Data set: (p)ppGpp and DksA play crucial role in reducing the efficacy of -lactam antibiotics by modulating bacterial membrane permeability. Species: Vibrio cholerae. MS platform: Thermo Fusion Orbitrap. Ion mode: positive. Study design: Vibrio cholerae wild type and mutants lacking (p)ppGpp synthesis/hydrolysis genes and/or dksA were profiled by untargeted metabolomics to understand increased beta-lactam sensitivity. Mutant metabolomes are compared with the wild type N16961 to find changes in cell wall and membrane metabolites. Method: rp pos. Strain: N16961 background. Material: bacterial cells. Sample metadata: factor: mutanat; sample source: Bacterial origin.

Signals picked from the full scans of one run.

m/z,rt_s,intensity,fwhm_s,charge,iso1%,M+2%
533.3663,623,1.8e4,7,-,-,-
569.5143,623,1.8e4,43,-,-,-
489.3402,623,1.7e4,7,-,-,-
572.4371,623,1.6e4,12,-,-,-
694.5172,623,9.7e3,7,-,-,-
760.4525,623,8.7e3,59,-,-,-
560.4707,623,8.3e3,23,-,-,-
286.2741,625,2.8e4,11,-,-,-
528.4107,625,2.1e4,7,-,-,-
616.4630,625,2.0e4,7,-,-,-
401.4102,625,1.6e4,16,-,-,-
577.3924,625,1.4e4,7,-,-,-
793.5784,625,1.4e4,46,-,-,-
621.4186,625,1.3e4,7,-,-,-
715.0010,625,1.2e4,9,-,-,-
665.4446,625,1.1e4,7,-,-,-
303.1956,625,1.1e4,53,-,-,-
656.5826,625,8.4e3,32,-,-,-
390.2851,627,1.9e4,14,-,-,-
734.4707,627,1.6e4,41,-,-,-
463.8414,627,1.4e4,12,-,-,-
354.3731,627,1.3e4,18,-,-,-
277.2166,627,1.2e4,23,-,-,-
801.4366,627,1.1e4,64,-,-,-
140.9525,627,9.4e3,39,-,-,-
392.2877,627,8.7e3,9,-,-,-
175.9852,627,8.0e3,46,-,-,-
282.2791,628,2.1e4,14,-,-,-
798.5337,628,1.7e4,28,-,-,-
444.4051,628,1.4e4,20,-,-,-
414.4305,628,1.2e4,11,-,-,-
480.3087,628,1.2e4,43,-,-,-
723.9971,628,9.6e3,27,-,-,-
733.5217,628,8.3e3,16,-,-,-
328.3211,630,2.4e4,11,-,-,-
496.4445,630,1.2e4,37,-,-,-
307.1904,630,1.0e4,9,-,-,-
457.4365,632,2.8e4,11,-,-,-
513.6432,632,2.2e4,7,-,-,-
577.5096,632,2.0e4,48,-,-,-
517.4209,632,2.0e4,12,-,-,-
370.7579,632,1.8e4,34,-,-,-
422.3031,632,1.7e4,9,-,-,-
337.2350,632,1.7e4,14,-,-,-
386.7326,632,1.4e4,23,-,-,-
471.4158,632,1.1e4,9,-,-,-
314.2771,632,9.7e3,78,-,-,-
257.1901,634,8.7e3,30,-,-,-
747.5629,634,7.4e3,27,-,-,-
319.2242,636,2.4e4,14,-,-,-
472.3972,636,1.3e4,18,2,74,-
559.5176,636,1.1e4,30,-,-,-
620.4374,636,1.0e4,7,-,-,-
74.0602,636,9.7e3,12,-,-,-
400.3059,636,9.5e3,7,-,-,-
327.2522,636,7.0e3,7,-,-,-
469.3290,637,2.8e4,12,-,-,-
709.9825,637,2.2e4,32,-,-,-
341.2000,637,1.8e4,7,-,-,-
563.4647,637,1.6e4,25,-,-,-
417.2158,637,1.2e4,9,-,-,-
736.8419,637,9.8e3,20,-,-,-
195.0877,637,7.8e3,14,-,-,-
313.1987,637,7.1e3,20,-,-,-
431.1549,639,3.0e4,12,-,-,-
415.1827,639,2.9e4,12,-,-,-
554.5506,639,1.9e4,21,-,-,-
330.2099,639,1.9e4,11,-,-,-
506.8665,639,1.5e4,7,2,82,-
353.2663,639,1.3e4,14,-,-,-
399.2052,639,1.3e4,9,-,-,-
401.1671,639,1.2e4,11,-,-,-
234.0972,639,1.1e4,108,-,-,-
425.3631,639,8.7e3,36,-,-,-
383.3142,639,7.2e3,9,-,-,-
553.3898,641,2.5e4,14,1,34,-
298.3469,641,2.2e4,11,-,-,-
369.2314,641,2.1e4,9,-,-,-
253.2164,641,1.9e4,11,-,-,-
281.0483,641,1.3e4,122,-,-,-
467.2768,641,1.2e4,43,-,-,-
433.1554,641,1.2e4,7,-,-,-
429.1617,641,9.9e3,7,-,-,-
205.1951,641,9.3e3,25,-,-,-
717.9673,641,8.6e3,23,-,-,-
120.9806,641,8.4e3,11,-,-,-
130.1591,641,8.4e3,14,-,-,-
392.2877,641,8.3e3,19,-,-,-
319.0333,641,7.0e3,11,-,-,-
141.0910,641,5.8e3,12,-,-,-
228.1959,643,2.3e4,9,-,-,-
998.6489,643,1.5e4,21,-,-,-
693.4547,643,1.3e4,7,-,-,-
701.9929,643,1.0e4,25,-,-,-
690.7305,643,9.7e3,23,-,-,-
684.5634,643,9.2e3,9,-,-,-
312.3261,644,2.1e4,16,-,-,-
824.5223,644,1.0e4,48,-,-,-
704.9578,644,8.8e3,16,-,-,-
144.1383,644,6.8e3,9,-,-,-
